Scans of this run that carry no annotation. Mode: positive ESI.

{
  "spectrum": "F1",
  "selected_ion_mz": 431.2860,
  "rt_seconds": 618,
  "ms2": [[431.2839, 100], [288.1695, 7], [287.1679, 47], [229.1241, 3], [91.0570, 2]]
}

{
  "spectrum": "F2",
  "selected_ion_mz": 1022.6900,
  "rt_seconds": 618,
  "ms2": [[895.6293, 13], [697.4478, 31], [686.4608, 17], [685.4534, 22], [582.4166, 59], [572.3820, 13], [554.4152, 19], [554.3573, 15], [471.2804, 26], [469.3354, 51], [459.2888, 17], [455.2964, 15], [454.2742, 13], [452.3224, 20], [451.3262, 56], [442.2811, 18], [441.2736, 100], [434.3401, 23], [395.2730, 35], [360.2183, 17], [356.2496, 94], [342.2061, 28], [339.2422, 20], [338.2387, 86], [328.1965, 48], [326.2465, 31], [325.1793, 13], [310.2385, 39], [283.2053, 18], [245.1981, 34], [229.1252, 32], [227.1804, 88], [201.1306, 29], [199.1863, 53], [130.0552, 20], [86.0995, 45]]
}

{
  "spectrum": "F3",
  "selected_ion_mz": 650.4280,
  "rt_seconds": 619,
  "ms2": [[650.4293, 100], [638.9350, 1], [638.0778, 1], [270.2822, 1], [244.2698, 1], [229.0661, 1]]
}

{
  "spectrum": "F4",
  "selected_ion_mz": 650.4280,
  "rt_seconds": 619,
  "ms2": [[650.4276, 100], [638.0649, 1], [376.2869, 1], [318.0591, 1], [89.0534, 1]]
}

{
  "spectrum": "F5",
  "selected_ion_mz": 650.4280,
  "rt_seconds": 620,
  "ms2": [[650.4294, 100], [634.4588, 1], [633.9720, 1], [595.7653, 1], [270.2816, 1], [176.0832, 1], [110.0980, 1], [95.0882, 1], [89.0610, 1]]
}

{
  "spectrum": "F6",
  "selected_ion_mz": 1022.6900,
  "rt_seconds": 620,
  "ms2": [[686.4661, 15], [685.4597, 32], [681.4871, 14], [582.4170, 30], [564.4039, 25], [471.2705, 12], [470.3342, 16], [469.3318, 65], [455.3004, 14], [452.3341, 14], [451.3224, 45], [442.2742, 15], [441.2763, 65], [423.3255, 16], [423.2659, 13], [395.2693, 20], [357.3177, 12], [357.2555, 24], [356.2499, 76], [342.2095, 47], [339.2412, 13], [338.2360, 100], [328.1929, 46], [310.2424, 17], [296.2028, 17], [285.1486, 12], [283.2066, 16], [245.1898, 16], [229.1252, 32], [227.1808, 99], [213.1625, 15], [209.1951, 13], [201.1290, 40], [199.1847, 62], [132.1048, 12], [86.0999, 42]]
}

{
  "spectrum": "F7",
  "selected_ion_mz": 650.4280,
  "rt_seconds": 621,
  "ms2": [[650.4299, 100], [648.8567, 1], [595.9961, 1], [527.1387, 1], [485.3408, 1], [481.2750, 1], [359.3003, 1], [270.2870, 2], [244.2783, 1], [189.1924, 1], [119.0065, 1]]
}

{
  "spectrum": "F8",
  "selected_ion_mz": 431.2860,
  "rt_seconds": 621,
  "ms2": [[431.2819, 100], [288.1690, 7], [287.1666, 43], [229.1224, 2]]
}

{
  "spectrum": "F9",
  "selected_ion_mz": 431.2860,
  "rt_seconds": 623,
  "ms2": [[431.2824, 100], [302.0608, 2], [288.1700, 6], [287.1664, 43], [286.0302, 2], [274.0671, 2], [252.0709, 2], [229.1253, 3], [149.0265, 8]]
}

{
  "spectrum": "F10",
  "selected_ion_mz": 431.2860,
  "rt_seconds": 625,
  "ms2": [[431.2843, 100], [330.0972, 2], [304.0637, 2], [303.0518, 2], [302.0605, 7], [301.0548, 3], [300.0485, 4], [288.1699, 4], [287.1678, 36], [287.0413, 1], [286.0320, 7], [276.0648, 2], [274.0646, 6], [267.0922, 4], [266.0861, 6], [258.0341, 2], [252.0722, 4], [239.0606, 2], [238.0884, 4], [229.1250, 3], [172.0562, 3], [150.0330, 2], [149.0271, 33], [121.0301, 2], [91.0546, 3]]
}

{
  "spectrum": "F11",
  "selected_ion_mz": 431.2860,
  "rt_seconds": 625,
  "ms2": [[431.2841, 100], [330.0975, 3], [303.0652, 2], [302.0593, 9], [301.0526, 5], [300.0454, 11], [288.1714, 5], [287.1667, 38], [287.0345, 2], [286.0316, 6], [274.0682, 9], [274.0318, 3], [266.0852, 7], [258.0324, 3], [252.0701, 6], [238.0942, 3], [229.1277, 3], [198.0343, 2], [150.0328, 3], [149.0276, 43], [121.0321, 3], [91.0565, 5]]
}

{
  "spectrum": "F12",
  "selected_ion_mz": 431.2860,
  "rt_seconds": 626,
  "ms2": [[431.2842, 100], [330.0994, 4], [303.0627, 2], [302.0622, 8], [301.0558, 6], [300.0471, 6], [288.1730, 4], [288.0310, 2], [287.1673, 33], [286.0326, 10], [274.0682, 7], [267.0956, 3], [266.0852, 10], [258.0354, 2], [252.0724, 7], [238.0953, 4], [238.0540, 2], [198.0377, 2], [172.0531, 2], [156.0241, 3], [149.0275, 43], [91.0545, 2]]
}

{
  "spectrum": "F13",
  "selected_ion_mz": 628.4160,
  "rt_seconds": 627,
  "ms2": [[628.4142, 100], [600.2456, 1], [592.3608, 1], [585.3018, 1], [558.4409, 1], [556.3134, 1], [553.5977, 3], [516.2615, 1], [486.2168, 1], [374.0872, 1], [335.1945, 1], [243.1337, 1], [220.1441, 1], [209.2029, 1], [201.9789, 1], [137.1393, 1], [136.0711, 1], [116.0556, 1], [111.0443, 2], [96.0501, 1]]
}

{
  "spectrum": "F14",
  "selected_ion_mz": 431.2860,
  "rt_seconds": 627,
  "ms2": [[431.2852, 100], [330.0942, 4], [303.0587, 4], [302.0610, 11], [301.0542, 7], [300.0480, 3], [288.1659, 6], [287.1671, 42], [274.0671, 4], [267.0985, 2], [266.0869, 7], [263.0556, 2], [260.0345, 3], [252.0693, 5], [245.1229, 2], [198.0368, 2], [149.0275, 37], [121.0310, 3], [119.0866, 2], [91.0528, 3]]
}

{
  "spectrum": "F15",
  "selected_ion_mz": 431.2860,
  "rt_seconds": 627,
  "ms2": [[431.2825, 100], [330.0941, 4], [322.1732, 1], [304.0626, 2], [302.0603, 4], [300.0467, 6], [288.0317, 1], [287.1661, 28], [286.0300, 4], [276.0630, 3], [275.0311, 2], [274.0620, 5], [267.0913, 4], [266.0846, 9], [257.0618, 2], [253.0675, 2], [252.0716, 4], [239.0629, 1], [238.0872, 2], [229.1331, 3], [229.1218, 1], [229.1149, 2], [198.0394, 1], [193.0855, 2], [180.0607, 3], [172.0547, 2], [171.0540, 3], [156.0243, 3], [150.0271, 2], [149.0261, 28], [121.0341, 1], [113.0054, 1]]
}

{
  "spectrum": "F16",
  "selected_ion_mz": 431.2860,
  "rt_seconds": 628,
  "ms2": [[431.2831, 100], [389.3792, 2], [326.9763, 2], [302.1302, 2], [302.0607, 12], [301.0547, 4], [300.0341, 5], [288.1772, 4], [288.0252, 2], [287.1682, 33], [287.0302, 2], [286.0231, 2], [280.7272, 4], [274.0679, 7], [273.0230, 5], [267.0982, 4], [266.0862, 3], [260.0716, 3], [258.0257, 2], [252.1119, 2], [252.0655, 5], [249.1445, 2], [247.1123, 2], [238.0907, 7], [229.1221, 4], [224.0560, 4], [210.0986, 3], [198.9229, 1], [162.0087, 1], [150.0258, 3], [149.0272, 22], [135.0690, 2], [109.1003, 2], [106.0400, 1], [91.0542, 3]]
}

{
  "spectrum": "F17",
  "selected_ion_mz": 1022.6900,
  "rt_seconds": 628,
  "ms2": [[686.4662, 11], [685.4596, 45], [681.4810, 14], [582.4258, 26], [564.4078, 23], [471.2782, 12], [470.3317, 12], [469.3350, 66], [452.3330, 11], [451.3257, 44], [441.2783, 65], [423.3287, 16], [395.2695, 13], [360.2246, 13], [357.3105, 19], [356.2489, 73], [342.2092, 39], [339.2418, 13], [338.2383, 100], [328.1929, 56], [326.2475, 14], [320.2291, 12], [311.1977, 15], [310.2416, 17], [296.2004, 13], [283.2075, 11], [267.2464, 15], [245.1909, 24], [229.1246, 26], [227.1819, 92], [226.2204, 18], [215.1077, 14], [209.1956, 15], [201.1278, 39], [199.1865, 65], [86.0994, 53]]
}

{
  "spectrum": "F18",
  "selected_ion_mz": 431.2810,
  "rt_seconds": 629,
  "ms2": [[431.2842, 100], [350.1124, 4], [330.0959, 3], [326.9615, 4], [324.9902, 3], [302.0651, 9], [300.0495, 8], [297.0939, 4], [288.1703, 4], [287.1693, 41], [286.0331, 9], [276.0317, 3], [274.0693, 4], [274.0298, 3], [270.2772, 2], [267.0972, 7], [266.0872, 22], [258.0489, 4], [258.0250, 6], [252.0716, 4], [238.0896, 9], [184.0788, 2], [176.0234, 4], [172.0573, 8], [167.0463, 3], [150.0317, 4], [149.0273, 32], [144.0284, 3], [139.0723, 3], [139.0000, 2], [138.9890, 5], [121.0296, 6], [120.9851, 4], [117.0776, 9], [93.0727, 5], [91.0553, 7]]
}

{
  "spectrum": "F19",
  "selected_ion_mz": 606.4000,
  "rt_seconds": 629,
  "ms2": [[606.4020, 100], [378.2057, 1], [303.1471, 1], [283.2739, 2], [274.1161, 2], [267.0242, 1], [89.0638, 1], [89.0520, 1]]
}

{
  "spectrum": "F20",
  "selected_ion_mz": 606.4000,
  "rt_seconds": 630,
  "ms2": [[606.4010, 100], [515.1728, 1], [413.2635, 1], [353.1260, 1], [283.2643, 2], [243.1279, 1], [130.1595, 1]]
}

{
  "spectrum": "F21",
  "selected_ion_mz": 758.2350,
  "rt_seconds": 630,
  "ms2": [[498.3840, 6], [496.3726, 7], [415.0432, 10], [355.0773, 10], [343.0233, 4], [342.0226, 9], [341.0232, 43], [326.9732, 24], [324.9926, 6], [283.0571, 5], [282.0587, 17], [281.0570, 100], [267.0033, 10], [265.0258, 5], [236.1541, 15], [221.0897, 26], [207.0386, 14], [149.0479, 18], [147.0703, 25], [73.0511, 6]]
}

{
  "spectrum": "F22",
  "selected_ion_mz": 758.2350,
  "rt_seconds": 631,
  "ms2": [[498.3828, 11], [496.3759, 6], [416.0412, 4], [415.0468, 6], [356.0760, 5], [355.0780, 8], [343.0187, 5], [342.0257, 11], [341.0248, 47], [327.9652, 5], [326.9735, 19], [324.9961, 6], [299.0675, 6], [283.0535, 6], [282.0569, 16], [281.0574, 100], [268.9864, 7], [267.0074, 11], [236.1550, 10], [222.0916, 6], [221.0895, 26], [207.0380, 17], [149.0492, 22], [147.0688, 33], [144.1031, 5], [73.0499, 6]]
}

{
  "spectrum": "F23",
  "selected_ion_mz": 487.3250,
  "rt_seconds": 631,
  "ms2": [[487.3272, 100], [458.1089, 6], [453.1962, 6], [444.3254, 10], [443.3378, 23], [434.8375, 5], [400.9791, 5], [363.1284, 5], [308.2543, 8], [300.3301, 4], [291.1320, 5], [289.1081, 4], [276.1378, 10], [255.1802, 4], [253.1011, 4], [241.1592, 4], [239.1844, 4], [228.1948, 5], [217.1268, 4], [215.8798, 6], [210.2267, 4], [203.1073, 4], [199.1553, 9], [196.0314, 7], [157.0990, 4], [142.0811, 5], [113.0630, 4], [106.0677, 4], [77.0441, 4]]
}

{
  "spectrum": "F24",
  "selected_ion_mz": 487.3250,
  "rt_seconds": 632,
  "ms2": [[487.3268, 100], [471.4670, 7], [443.3292, 29], [436.7314, 6], [414.3355, 6], [404.3189, 19], [400.9991, 7], [374.2592, 7], [362.2912, 6], [339.2296, 9], [320.2823, 5], [298.2106, 8], [297.2861, 5], [295.2512, 8], [285.0658, 6], [267.1684, 5], [218.1537, 8], [196.1192, 9], [159.0473, 9], [153.0742, 5], [135.9786, 7], [123.1220, 5], [106.0923, 11], [98.0697, 7], [91.0598, 26], [86.0959, 14], [82.9413, 5], [79.0578, 29], [67.0594, 5]]
}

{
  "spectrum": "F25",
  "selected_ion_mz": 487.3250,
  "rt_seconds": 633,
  "ms2": [[487.3281, 100], [443.3340, 14], [415.8326, 5], [385.1408, 7], [383.1513, 4], [375.1569, 4], [364.1670, 4], [345.1802, 4], [324.9833, 6], [301.3429, 4], [254.1317, 5], [204.0836, 4], [183.0114, 5], [173.1341, 4], [159.1210, 6], [159.0480, 4], [149.1085, 4], [146.1105, 4], [139.1164, 4], [131.0943, 5], [121.0628, 5], [95.0603, 4], [93.0715, 10], [86.0633, 5], [79.0582, 4]]
}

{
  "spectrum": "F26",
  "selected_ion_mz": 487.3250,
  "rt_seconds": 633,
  "ms2": [[487.3297, 100], [447.3370, 8], [443.3229, 6], [401.0211, 5], [381.3112, 6], [375.6982, 5], [356.9987, 7], [346.0703, 22], [338.2236, 7], [335.1715, 7], [334.0811, 8], [315.2368, 6], [293.1916, 7], [293.0573, 6], [252.1121, 6], [249.2090, 6], [240.1216, 7], [200.0460, 14], [190.0977, 8], [187.0039, 6], [181.1017, 5], [177.0254, 5], [148.0835, 8], [141.0730, 6], [122.0594, 6], [106.0852, 6], [105.0797, 5], [100.0463, 5]]
}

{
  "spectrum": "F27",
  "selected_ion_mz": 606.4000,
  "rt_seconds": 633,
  "ms2": [[606.4004, 100], [532.3469, 1], [469.1069, 1], [447.3055, 1], [426.2872, 1], [373.1288, 1], [365.2775, 1], [332.9669, 1], [331.2735, 1], [330.9587, 1], [285.0222, 1], [283.2641, 5], [273.2487, 3], [268.0598, 1], [254.1811, 1], [211.1248, 1], [201.1347, 1], [192.0744, 1], [190.0661, 1], [172.1221, 1], [135.1209, 1], [134.1079, 1], [131.0888, 1], [91.0546, 1]]
}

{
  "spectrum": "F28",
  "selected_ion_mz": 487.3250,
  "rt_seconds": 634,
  "ms2": [[487.3254, 100], [472.4545, 9], [443.3310, 8], [425.3147, 9], [342.1926, 9], [341.1029, 8], [339.1559, 9], [333.2722, 10], [306.2461, 10], [304.1465, 8], [293.1415, 8], [272.3006, 8], [255.1635, 10], [239.0908, 9], [237.0645, 9], [235.1551, 12], [201.1290, 8], [169.0744, 10], [161.1362, 11], [131.0790, 12], [116.0706, 3], [116.0691, 9], [116.0596, 13], [107.0253, 13], [106.0866, 8], [95.0858, 12], [81.0718, 8], [61.9528, 8], [54.9598, 8]]
}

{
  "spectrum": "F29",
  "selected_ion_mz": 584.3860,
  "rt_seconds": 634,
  "ms2": [[584.3883, 100], [550.6611, 1], [527.3916, 1], [524.6454, 1], [479.5305, 1], [439.3538, 1], [331.1945, 1], [308.1816, 1], [291.2321, 1], [258.1380, 1], [242.2386, 1], [175.1613, 1], [133.0891, 1], [111.0474, 1], [89.0621, 2]]
}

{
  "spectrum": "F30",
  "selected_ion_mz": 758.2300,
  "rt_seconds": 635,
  "ms2": [[498.3858, 6], [496.3687, 4], [415.0472, 10], [355.0764, 7], [343.0202, 5], [342.0276, 10], [341.0221, 54], [327.9730, 9], [326.9709, 27], [324.9944, 6], [299.0706, 7], [283.0560, 8], [282.0571, 19], [281.0572, 100], [267.0015, 10], [265.0202, 4], [236.1543, 16], [225.0481, 5], [222.0885, 4], [221.0887, 23], [209.0227, 5], [207.0366, 16], [149.0494, 22], [148.0723, 5], [147.0685, 34], [73.0500, 6]]
}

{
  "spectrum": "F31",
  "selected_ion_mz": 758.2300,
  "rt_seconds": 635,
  "ms2": [[496.3750, 4], [465.3538, 7], [415.0414, 7], [355.0768, 7], [343.0210, 5], [342.0244, 11], [341.0235, 50], [326.9728, 18], [324.9948, 5], [315.1099, 7], [299.0677, 4], [283.0547, 8], [282.0578, 17], [281.0572, 100], [267.0041, 11], [236.1556, 12], [221.0893, 23], [207.0365, 14], [149.0492, 16], [147.0688, 32], [73.0494, 7]]
}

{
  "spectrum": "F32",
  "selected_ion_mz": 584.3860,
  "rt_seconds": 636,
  "ms2": [[584.3895, 100], [493.0010, 1], [479.7605, 1], [440.2207, 1], [395.3087, 1], [331.1826, 1], [312.1257, 1], [293.1801, 1], [287.1507, 1], [268.2639, 1], [213.1140, 1], [192.1539, 1], [173.0666, 1], [133.0893, 1], [92.0611, 1]]
}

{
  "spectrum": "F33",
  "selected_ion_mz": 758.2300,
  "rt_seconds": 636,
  "ms2": [[496.3750, 5], [465.3579, 10], [415.0396, 8], [355.0772, 7], [343.0229, 5], [342.0258, 7], [341.0244, 43], [326.9740, 18], [324.9917, 7], [315.1117, 8], [283.0577, 5], [282.0567, 14], [281.0570, 100], [267.0061, 8], [265.0256, 5], [236.1533, 12], [225.0510, 6], [222.0888, 5], [221.0893, 17], [207.0372, 11], [149.0501, 16], [147.0696, 28], [73.0494, 6]]
}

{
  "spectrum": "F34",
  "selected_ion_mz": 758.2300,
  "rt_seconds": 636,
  "ms2": [[611.4213, 7], [496.3714, 4], [466.3696, 4], [465.3616, 19], [415.0453, 7], [355.0728, 6], [343.0205, 6], [342.0224, 11], [341.0230, 47], [326.9740, 20], [324.9927, 7], [315.1110, 14], [283.0578, 6], [282.0568, 14], [281.0563, 100], [267.0058, 9], [265.0274, 6], [236.1545, 11], [221.0890, 27], [207.0392, 14], [149.0491, 20], [147.0689, 31], [73.0488, 8]]
}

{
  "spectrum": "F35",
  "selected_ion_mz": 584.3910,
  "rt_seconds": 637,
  "ms2": [[584.3903, 100], [574.4338, 1], [558.0295, 1], [505.0135, 1], [459.2693, 1], [430.2084, 1], [380.8309, 1], [331.1804, 1], [317.1532, 1], [296.3364, 1], [287.1501, 1], [267.1537, 1], [265.1176, 1], [217.8873, 1], [185.0689, 1], [156.0920, 1], [141.1320, 1], [133.0883, 1], [89.0627, 1]]
}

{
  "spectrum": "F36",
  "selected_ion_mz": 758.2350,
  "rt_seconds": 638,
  "ms2": [[612.4355, 4], [611.4218, 11], [559.3168, 8], [466.3656, 11], [465.3619, 25], [415.0447, 7], [355.0752, 9], [342.0253, 8], [341.0244, 44], [326.9733, 25], [324.9940, 6], [315.1116, 23], [283.0558, 6], [282.0569, 12], [281.0573, 100], [268.9824, 5], [267.1995, 6], [267.0056, 11], [265.0262, 5], [236.1555, 10], [225.0490, 5], [221.0895, 31], [207.0362, 15], [149.0495, 22], [148.0706, 5], [147.0693, 33], [73.0496, 8]]
}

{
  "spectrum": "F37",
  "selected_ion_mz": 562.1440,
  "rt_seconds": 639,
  "ms2": [[562.1438, 100], [558.6369, 2], [503.3158, 3], [467.7390, 2], [458.3385, 2], [387.0777, 2], [355.1462, 3], [316.9929, 2], [268.0331, 2], [263.2310, 2], [245.0952, 3], [213.1095, 2], [189.1026, 4], [177.1387, 2], [164.8810, 2], [149.0673, 2], [144.0809, 4], [126.1010, 4], [107.0856, 2], [102.0645, 3], [93.0712, 4], [89.0625, 5], [88.0398, 2], [83.0937, 5]]
}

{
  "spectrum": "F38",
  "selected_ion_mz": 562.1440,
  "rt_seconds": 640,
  "ms2": [[562.1393, 100], [448.9120, 2], [440.3425, 2], [437.7654, 2], [395.3127, 2], [380.2503, 2], [345.1859, 3], [324.1460, 2], [301.1524, 3], [257.1198, 2], [214.0758, 5], [199.0958, 6], [120.9729, 3], [116.0489, 3], [105.0722, 2], [89.0626, 4], [73.0257, 2]]
}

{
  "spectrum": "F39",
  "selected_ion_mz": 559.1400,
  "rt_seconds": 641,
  "ms2": [[559.1403, 100], [549.4088, 1], [334.9539, 1], [109.1329, 1], [89.0614, 1]]
}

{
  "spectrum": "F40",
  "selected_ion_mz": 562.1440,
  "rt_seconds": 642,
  "ms2": [[551.6276, 31], [544.8678, 44], [533.7847, 32], [530.8386, 31], [525.1393, 53], [463.2595, 52], [436.2233, 31], [415.2796, 62], [343.1386, 39], [292.1585, 75], [285.0185, 40], [277.1316, 33], [259.1351, 69], [230.7366, 34], [230.1246, 59], [195.0663, 100], [172.1251, 51], [162.0441, 53], [127.0404, 32], [117.0714, 73], [117.0190, 42], [111.0398, 74], [95.0882, 78], [90.0675, 49]]
}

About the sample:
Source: Bacillus velezensis and Gaeumannomyces graminis
Instrument: Xevo G2 Q-Tof
Study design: Bacillus velezensis was grown alone and in co-culture with the pathogens Burkholderia glumae, Gaeumannomyces graminis and Rhizoctonia solani on LB or PDA. Extracts from monocultures, co-culture zones and interaction zones were compared with medium blanks to study metabolites produced during antagonism.
Preparation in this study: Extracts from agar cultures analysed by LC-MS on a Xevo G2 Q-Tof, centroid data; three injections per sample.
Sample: setting: co-culture zone, pathogen side; treatment: co-culture with G. graminis
Data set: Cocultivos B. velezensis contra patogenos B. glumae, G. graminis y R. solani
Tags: coculture
